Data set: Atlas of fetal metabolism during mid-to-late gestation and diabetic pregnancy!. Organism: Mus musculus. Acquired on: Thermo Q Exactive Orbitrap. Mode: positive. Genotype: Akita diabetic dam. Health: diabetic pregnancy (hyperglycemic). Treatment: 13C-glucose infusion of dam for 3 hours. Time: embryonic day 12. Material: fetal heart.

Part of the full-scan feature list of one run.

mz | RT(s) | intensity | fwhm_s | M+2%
632.1319 | 611 | 1.9e4 | 14 | -
754.1764 | 611 | 1.5e4 | 14 | -
211.8482 | 611 | 1.2e4 | 41 | -
370.2329 | 611 | 1.2e4 | 112 | -
198.1122 | 611 | 1.2e4 | 300 | -
213.1323 | 611 | 1.1e4 | 102 | -
353.2062 | 611 | 9.9e3 | 52 | -
325.1427 | 611 | 9.2e3 | 385 | -
415.2102 | 611 | 8.7e3 | 150 | -
166.0861 | 611 | 8.4e3 | 350 | -
154.0860 | 611 | 8.3e3 | 13 | -
231.1432 | 611 | 8.0e3 | 85 | -
288.2526 | 611 | 7.8e3 | 426 | -
245.1492 | 611 | 7.6e3 | 24 | -
306.1807 | 611 | 7.6e3 | 30 | -
388.1957 | 611 | 7.5e3 | 33 | -
392.2864 | 611 | 7.4e3 | 68 | -
318.1542 | 611 | 6.7e3 | 75 | -
220.1326 | 611 | 6.5e3 | 44 | -
205.1181 | 611 | 6.4e3 | 33 | -
216.1593 | 611 | 6.3e3 | 37 | -
273.1473 | 615 | 9.0e4 | 27 | -
824.2454 | 615 | 5.6e4 | 17 | 23
262.0500 | 615 | 3.9e4 | 30 | -
212.1379 | 615 | 3.9e4 | 38 | -
673.0893 | 615 | 2.4e4 | 20 | -
613.1056 | 615 | 2.2e4 | 14 | -
519.1776 | 615 | 1.7e4 | 20 | -
196.1805 | 615 | 1.2e4 | 34 | -
439.2101 | 615 | 1.2e4 | 20 | -
300.1914 | 615 | 1.2e4 | 27 | -
171.0881 | 615 | 1.0e4 | 44 | -
330.2016 | 615 | 9.1e3 | 238 | -
331.0015 | 615 | 8.6e3 | 110 | -
200.1835 | 615 | 7.6e3 | 184 | -
297.1591 | 615 | 7.6e3 | 51 | -
129.0658 | 615 | 7.0e3 | 163 | -
212.0597 | 618 | 1.2e5 | 13 | -
277.1024 | 618 | 7.1e4 | 17 | -
104.1180 | 618 | 5.7e4 | 13 | -
134.9664 | 618 | 5.1e4 | 20 | -
590.0881 | 618 | 5.1e4 | 20 | -
195.0249 | 618 | 2.4e4 | 20 | -
156.9483 | 618 | 2.3e4 | 20 | -
444.0307 | 618 | 2.0e4 | 17 | -
346.0538 | 618 | 1.8e4 | 16 | -
211.0028 | 618 | 1.8e4 | 13 | -
556.1369 | 618 | 1.4e4 | 13 | -
749.0764 | 618 | 1.4e4 | 20 | -
252.0289 | 618 | 1.2e4 | 13 | -
104.0731 | 618 | 1.2e4 | 44 | -
187.1075 | 618 | 9.6e3 | 191 | -
634.1077 | 618 | 6.9e3 | 13 | -
104.0789 | 621 | 9.8e4 | 10 | -
733.1068 | 621 | 5.9e4 | 20 | -
212.1253 | 621 | 5.6e4 | 26 | -
212.0146 | 621 | 5.2e4 | 27 | -
301.1517 | 621 | 4.5e4 | 16 | -
104.1210 | 621 | 4.1e4 | 16 | -
612.1262 | 621 | 3.4e4 | 16 | -
342.2012 | 621 | 2.6e4 | 37 | -
755.0901 | 621 | 2.3e4 | 16 | -
173.1283 | 621 | 2.1e4 | 44 | -
217.0065 | 621 | 1.6e4 | 20 | -
204.1470 | 621 | 1.5e4 | 26 | -
232.9843 | 621 | 1.3e4 | 30 | -
285.0687 | 621 | 1.1e4 | 16 | -
103.0869 | 621 | 7.8e3 | 204 | -
218.1019 | 621 | 6.2e3 | 119 | -
118.0507 | 621 | 5.7e3 | 41 | -
711.1250 | 625 | 1.2e5 | 16 | 18
263.0867 | 625 | 6.7e4 | 20 | -
104.1147 | 625 | 4.3e4 | 20 | -
148.0966 | 625 | 1.7e4 | 64 | -
104.1922 | 625 | 7.5e3 | 16 | -
249.0710 | 628 | 3.5e4 | 16 | -
248.0759 | 628 | 3.0e4 | 13 | -
212.1382 | 628 | 2.7e4 | 58 | -
271.0529 | 628 | 1.5e4 | 20 | -
316.2837 | 628 | 5.2e3 | 37 | -
142.9384 | 631 | 1.5e5 | 23 | -
104.0951 | 631 | 1.2e5 | 23 | -
137.9836 | 631 | 5.7e4 | 123 | -
262.8873 | 631 | 4.8e4 | 20 | -
257.9318 | 631 | 4.1e4 | 17 | -
354.0252 | 631 | 3.9e4 | 27 | -
183.9649 | 631 | 3.3e4 | 23 | -
252.9766 | 631 | 2.9e4 | 13 | -
158.9123 | 631 | 1.7e4 | 23 | -
206.1520 | 631 | 1.5e4 | 20 | -
218.9745 | 631 | 1.4e4 | 23 | -
473.9739 | 631 | 1.4e4 | 17 | -
240.9052 | 631 | 1.3e4 | 13 | -
248.0213 | 631 | 1.2e4 | 13 | -
202.9969 | 631 | 1.1e4 | 20 | -
397.1016 | 631 | 6.9e3 | 13 | -
406.2215 | 631 | 6.1e3 | 27 | -
104.1036 | 634 | 7.3e4 | 17 | -
164.9203 | 634 | 6.2e4 | 27 | -
260.0007 | 634 | 3.0e4 | 23 | -
224.9784 | 634 | 2.6e4 | 24 | -
104.1007 | 634 | 2.5e4 | 30 | -
244.0230 | 634 | 2.2e4 | 23 | -
104.1130 | 634 | 1.8e4 | 30 | -
240.9564 | 634 | 1.6e4 | 24 | -
274.0314 | 634 | 1.3e4 | 13 | -
284.8693 | 634 | 1.0e4 | 13 | -
104.1183 | 638 | 7.8e4 | 20 | -
117.1023 | 638 | 4.2e4 | 34 | -
616.1755 | 638 | 2.4e4 | 96 | -
223.9445 | 638 | 1.6e4 | 20 | -
239.9220 | 638 | 1.4e4 | 24 | -
262.8963 | 638 | 1.0e4 | 24 | -
180.8942 | 638 | 9.2e3 | 20 | -
376.0058 | 638 | 7.7e3 | 42 | -
284.1961 | 638 | 7.1e3 | 119 | -
160.1078 | 641 | 3.0e4 | 44 | -
204.9126 | 641 | 1.6e4 | 24 | -
205.1293 | 641 | 1.4e4 | 14 | -
265.1113 | 641 | 1.1e4 | 41 | -
222.9109 | 641 | 9.1e3 | 14 | -
775.2093 | 641 | 7.5e3 | 17 | -
256.2016 | 644 | 8.7e3 | 21 | -
274.1755 | 644 | 8.0e3 | 35 | -
502.0008 | 644 | 6.8e3 | 28 | -
399.1437 | 648 | 3.2e4 | 83 | -
368.0401 | 648 | 2.5e4 | 21 | -
606.0831 | 648 | 2.4e4 | 21 | 35
612.1031 | 648 | 9.7e3 | 14 | -
609.0933 | 648 | 8.7e3 | 14 | -
628.0654 | 648 | 8.3e3 | 14 | -
212.1787 | 651 | 3.2e4 | 52 | -
445.1641 | 651 | 2.4e4 | 86 | -
390.0220 | 651 | 1.4e4 | 14 | -
385.0665 | 651 | 1.3e4 | 17 | -
191.1276 | 651 | 6.2e3 | 48 | -
118.0820 | 651 | 5.3e3 | 34 | -
250.0505 | 655 | 1.9e5 | 83 | 8
298.1866 | 655 | 7.9e4 | 25 | -
209.0687 | 655 | 4.2e4 | 103 | -
189.1343 | 655 | 3.1e4 | 24 | -
212.1228 | 655 | 1.5e4 | 28 | -
183.9745 | 655 | 6.9e3 | 89 | -
206.1390 | 655 | 4.5e3 | 24 | -
128.9535 | 659 | 9.5e4 | 103 | -
193.0946 | 659 | 7.8e4 | 136 | -
212.0132 | 659 | 6.0e4 | 38 | -
164.9299 | 659 | 4.3e4 | 103 | -
202.0683 | 659 | 1.2e4 | 96 | -
220.9247 | 659 | 1.1e4 | 96 | -
258.2421 | 659 | 8.1e3 | 429 | -
260.0101 | 659 | 7.7e3 | 92 | -
376.0169 | 659 | 7.4e3 | 79 | -
158.9218 | 659 | 7.1e3 | 89 | -
234.0892 | 659 | 5.9e3 | 48 | -
138.0661 | 659 | 5.3e3 | 35 | -
186.1851 | 659 | 4.8e3 | 21 | -
142.9479 | 662 | 6.9e4 | 106 | -
186.9439 | 662 | 3.6e4 | 99 | -
239.9318 | 662 | 1.3e4 | 99 | -
185.9902 | 662 | 1.0e4 | 86 | -
152.0914 | 662 | 8.2e3 | 28 | -
188.9413 | 662 | 6.4e3 | 79 | -
314.0485 | 662 | 6.4e3 | 24 | -
127.0753 | 662 | 5.4e3 | 38 | -
147.1683 | 662 | 5.4e3 | 25 | -
191.1388 | 665 | 1.7e5 | 24 | -
144.9273 | 665 | 3.3e4 | 103 | -
134.1175 | 665 | 1.8e4 | 31 | -
328.0743 | 665 | 1.2e4 | 14 | -
184.9199 | 665 | 9.4e3 | 96 | -
402.2255 | 665 | 8.3e3 | 14 | -
272.0324 | 665 | 6.4e3 | 92 | -
166.0497 | 665 | 6.1e3 | 42 | -
284.2942 | 665 | 5.6e3 | 28 | -
226.9039 | 665 | 5.5e3 | 41 | -
262.9065 | 665 | 5.4e3 | 21 | -
306.0748 | 669 | 4.5e4 | 21 | -
163.1075 | 669 | 2.6e4 | 31 | -
306.0924 | 669 | 2.6e4 | 17 | -
212.0506 | 669 | 2.0e4 | 34 | -
328.0568 | 669 | 1.6e4 | 17 | -
218.9838 | 669 | 1.5e4 | 113 | -
262.1431 | 669 | 1.1e4 | 473 | -
242.9990 | 669 | 8.6e3 | 103 | -
218.9482 | 669 | 5.1e3 | 17 | -
286.2006 | 669 | 4.4e3 | 24 | -
115.0868 | 672 | 1.2e5 | 24 | -
155.0788 | 672 | 5.7e4 | 28 | -
344.1841 | 672 | 3.9e4 | 24 | -
177.0608 | 672 | 2.1e4 | 24 | -
296.0507 | 672 | 1.6e4 | 99 | -
134.0942 | 672 | 1.1e4 | 28 | -
171.0529 | 672 | 9.4e3 | 28 | -
217.0532 | 672 | 8.9e3 | 21 | -
157.0858 | 672 | 8.6e3 | 521 | -
304.9361 | 672 | 7.2e3 | 89 | -
246.2424 | 672 | 5.6e3 | 109 | -
272.2579 | 672 | 5.3e3 | 45 | -
227.1385 | 672 | 4.8e3 | 52 | -
208.9344 | 672 | 4.4e3 | 28 | -
424.1010 | 676 | 2.5e4 | 17 | -
354.0350 | 676 | 1.9e4 | 103 | -
268.8929 | 676 | 1.4e4 | 96 | -
133.1144 | 676 | 1.2e4 | 21 | -
446.0829 | 676 | 1.2e4 | 14 | -
136.1071 | 676 | 1.0e4 | 24 | -
186.9116 | 676 | 9.9e3 | 92 | -
340.0283 | 676 | 9.8e3 | 92 | -
222.9206 | 676 | 9.7e3 | 89 | -
179.0102 | 676 | 8.7e3 | 106 | -
239.9637 | 676 | 8.6e3 | 96 | -
197.1533 | 676 | 6.6e3 | 117 | -
188.0268 | 676 | 6.1e3 | 79 | -
175.1075 | 676 | 5.3e3 | 55 | -
168.9458 | 679 | 4.3e4 | 96 | -
234.9176 | 679 | 1.0e4 | 89 | -
218.8951 | 679 | 7.3e3 | 86 | -
161.9986 | 679 | 5.4e3 | 82 | -
214.1798 | 679 | 5.0e3 | 42 | -
202.9214 | 683 | 3.9e4 | 103 | -
203.9555 | 683 | 2.9e4 | 103 | -
223.9539 | 683 | 1.4e4 | 96 | -
226.9360 | 683 | 1.4e4 | 96 | -
165.0703 | 683 | 7.3e3 | 113 | -
596.2896 | 683 | 6.7e3 | 72 | -
362.0222 | 683 | 6.4e3 | 89 | -
220.1773 | 683 | 5.5e3 | 69 | -
206.1391 | 683 | 4.9e3 | 14 | -
146.1650 | 686 | 6.2e4 | 730 | -
290.0340 | 686 | 2.4e4 | 107 | -
340.0405 | 686 | 1.1e4 | 96 | -
236.1122 | 686 | 7.6e3 | 132 | -
388.1956 | 686 | 6.5e3 | 93 | -
306.1806 | 686 | 4.6e3 | 14 | -
405.1985 | 689 | 1.2e4 | 136 | -
201.9727 | 689 | 1.1e4 | 103 | -
240.1704 | 689 | 1.0e4 | 89 | -
311.1990 | 689 | 8.4e3 | 24 | -
286.8488 | 689 | 7.3e3 | 14 | -
194.0980 | 689 | 6.6e3 | 99 | -
234.0375 | 689 | 6.4e3 | 59 | -
292.9075 | 689 | 5.2e3 | 52 | -
185.1283 | 693 | 1.5e5 | 28 | -
356.0052 | 693 | 1.5e4 | 96 | -
156.9904 | 693 | 8.0e3 | 58 | -
357.1729 | 693 | 7.0e3 | 17 | -
380.0202 | 693 | 6.3e3 | 72 | -
274.1756 | 693 | 4.8e3 | 24 | -
598.0669 | 697 | 1.1e5 | 21 | 22
603.0231 | 697 | 4.5e4 | 21 | -
604.0870 | 697 | 3.5e4 | 21 | -
601.0768 | 697 | 2.6e4 | 17 | -
228.1702 | 697 | 1.3e4 | 27 | -
340.2221 | 697 | 7.6e3 | 24 | -
261.9455 | 697 | 6.2e3 | 72 | -
174.1599 | 700 | 8.6e4 | 34 | -
162.9288 | 700 | 3.3e4 | 103 | -
405.0085 | 700 | 3.2e4 | 17 | -
625.0050 | 700 | 2.1e4 | 17 | -
609.0433 | 700 | 1.9e4 | 17 | -
422.0349 | 700 | 1.4e4 | 17 | -
603.0826 | 700 | 9.7e3 | 14 | -
275.2073 | 700 | 8.6e3 | 21 | -
152.0704 | 700 | 7.8e3 | 17 | -
357.3215 | 700 | 7.6e3 | 24 | -
238.8978 | 700 | 6.3e3 | 86 | -
392.2865 | 700 | 6.1e3 | 47 | -
277.0944 | 700 | 6.1e3 | 51 | -
162.1253 | 700 | 6.0e3 | 17 | -
395.9973 | 700 | 5.7e3 | 58 | -
195.9826 | 700 | 5.5e3 | 61 | -
208.9344 | 700 | 5.1e3 | 33 | -
336.1799 | 700 | 4.8e3 | 27 | -
372.2154 | 703 | 6.2e4 | 20 | -
164.1280 | 703 | 4.2e4 | 24 | -
183.1101 | 703 | 3.8e4 | 24 | -
205.0924 | 703 | 2.1e4 | 24 | -
163.0751 | 703 | 6.8e3 | 463 | -
189.1230 | 703 | 6.6e3 | 99 | -
213.1119 | 703 | 6.4e3 | 65 | -
180.9038 | 703 | 6.3e3 | 82 | -
156.1382 | 703 | 5.7e3 | 47 | -
241.0854 | 703 | 5.6e3 | 41 | -
238.1547 | 703 | 4.3e3 | 34 | -
405.2221 | 703 | 4.3e3 | 30 | -
140.9713 | 707 | 9.0e3 | 99 | -
140.0211 | 707 | 6.3e3 | 109 | -
115.0949 | 707 | 6.0e3 | 44 | -
226.1795 | 707 | 5.3e3 | 99 | -
110.0603 | 707 | 5.0e3 | 48 | -
217.9496 | 710 | 1.8e4 | 103 | -
212.0192 | 710 | 1.1e4 | 20 | -
297.9595 | 710 | 7.4e3 | 96 | -
296.9173 | 710 | 6.0e3 | 75 | -
195.9742 | 710 | 5.8e3 | 82 | -
212.0506 | 713 | 2.0e4 | 54 | -
254.1607 | 713 | 1.6e4 | 37 | -
207.1336 | 713 | 6.7e3 | 20 | -
78.9562 | 713 | 5.5e3 | 72 | -
88.0583 | 713 | 4.9e3 | 30 | -
136.9497 | 717 | 1.5e4 | 103 | -
487.2121 | 717 | 1.1e4 | 27 | -
193.0016 | 717 | 8.9e3 | 399 | -
185.1536 | 717 | 8.6e3 | 116 | -
199.9958 | 717 | 5.5e3 | 30 | -
536.1638 | 717 | 5.0e3 | 79 | -
347.1416 | 720 | 4.0e4 | 27 | -
184.8889 | 720 | 1.6e4 | 34 | -
203.9335 | 720 | 7.4e3 | 27 | -
266.9551 | 720 | 7.1e3 | 27 | -
325.1598 | 724 | 1.3e5 | 27 | -
369.1233 | 724 | 1.0e4 | 20 | -
104.0593 | 724 | 7.2e3 | 74 | -
171.0884 | 724 | 6.8e3 | 17 | -
212.1760 | 727 | 4.3e4 | 54 | -
162.9068 | 727 | 2.3e4 | 37 | -
373.9937 | 727 | 8.2e3 | 30 | -
142.0054 | 727 | 6.9e3 | 54 | -
259.8905 | 727 | 6.2e3 | 17 | -
228.9505 | 727 | 5.2e3 | 20 | -
100.0397 | 727 | 4.5e3 | 24 | -
212.0119 | 730 | 4.0e4 | 27 | -
273.9594 | 730 | 8.6e3 | 86 | -
231.1432 | 730 | 6.1e3 | 44 | -
230.1970 | 737 | 8.1e3 | 27 | -
146.1287 | 737 | 6.8e3 | 54 | -
261.1914 | 737 | 5.5e3 | 30 | -
234.0892 | 737 | 5.5e3 | 60 | -
138.0549 | 737 | 5.0e3 | 20 | -
212.1265 | 741 | 8.3e4 | 68 | -
84.0810 | 741 | 2.5e4 | 14 | -
316.2838 | 741 | 6.9e3 | 48 | -
283.1645 | 741 | 5.6e3 | 34 | -
250.1798 | 741 | 5.5e3 | 64 | -
118.0514 | 741 | 5.3e3 | 27 | -
111.0807 | 741 | 5.1e3 | 54 | -
147.1320 | 744 | 8.1e4 | 14 | -
147.1360 | 744 | 2.0e4 | 27 | -
316.1611 | 744 | 1.6e4 | 37 | -
297.0403 | 744 | 1.2e4 | 37 | -
169.0858 | 744 | 9.1e3 | 524 | -
220.1772 | 744 | 7.8e3 | 41 | -
153.1272 | 744 | 7.6e3 | 497 | -
247.0428 | 744 | 7.2e3 | 30 | -
142.1225 | 744 | 7.0e3 | 493 | -
205.1181 | 744 | 6.5e3 | 125 | -
222.1121 | 744 | 5.7e3 | 121 | -
293.2176 | 747 | 1.9e5 | 17 | -
212.0588 | 747 | 9.9e4 | 37 | -
212.1053 | 747 | 8.7e4 | 453 | -
315.1995 | 747 | 8.3e4 | 17 | -
185.0685 | 747 | 6.8e4 | 24 | -
337.1814 | 747 | 5.8e4 | 20 | -
209.0746 | 747 | 5.7e4 | 37 | -
359.1634 | 747 | 5.4e4 | 20 | -
251.1345 | 747 | 5.1e4 | 30 | -
266.0782 | 747 | 4.6e4 | 37 | -
84.0814 | 747 | 4.4e4 | 20 | -
315.1870 | 747 | 4.1e4 | 24 | -
212.0751 | 747 | 3.3e4 | 63 | -
289.0529 | 747 | 3.2e4 | 30 | -
212.1381 | 747 | 3.2e4 | 40 | -
331.1643 | 747 | 3.1e4 | 20 | -
129.1022 | 747 | 3.1e4 | 24 | -
212.1160 | 747 | 2.9e4 | 125 | -
353.1463 | 747 | 2.8e4 | 24 | -
267.0710 | 747 | 2.4e4 | 27 | -
317.2176 | 747 | 2.3e4 | 24 | -
207.0507 | 747 | 2.2e4 | 30 | -
212.0686 | 747 | 1.9e4 | 34 | -
340.1889 | 747 | 1.7e4 | 20 | -
380.1692 | 747 | 1.5e4 | 30 | -
380.1813 | 747 | 1.5e4 | 14 | -
212.1210 | 747 | 1.4e4 | 70 | -
277.1986 | 747 | 1.2e4 | 475 | -
377.1612 | 747 | 1.2e4 | 23 | -
393.1387 | 747 | 1.1e4 | 20 | -
112.0759 | 747 | 9.7e3 | 70 | -
177.0545 | 747 | 9.3e3 | 555 | -
187.0962 | 747 | 9.0e3 | 436 | -
399.1559 | 747 | 9.0e3 | 20 | -
273.0678 | 747 | 9.0e3 | 16 | -
289.0407 | 747 | 8.7e3 | 30 | -
300.1939 | 747 | 8.2e3 | 20 | -
353.2061 | 747 | 8.0e3 | 456 | -
462.1451 | 747 | 8.0e3 | 789 | -
128.0706 | 747 | 8.0e3 | 514 | -
172.1693 | 747 | 7.7e3 | 545 | -
204.0862 | 747 | 6.6e3 | 37 | -
187.1327 | 747 | 6.5e3 | 139 | -
236.0809 | 747 | 6.5e3 | 34 | -
183.1377 | 747 | 6.1e3 | 85 | -
402.1509 | 747 | 6.0e3 | 37 | -
127.0754 | 747 | 5.9e3 | 64 | -
215.1386 | 747 | 5.7e3 | 34 | -
212.1295 | 751 | 1.1e5 | 94 | -
148.1097 | 751 | 8.4e4 | 20 | -
231.0688 | 751 | 6.6e4 | 37 | -
212.0130 | 751 | 6.5e4 | 16 | -
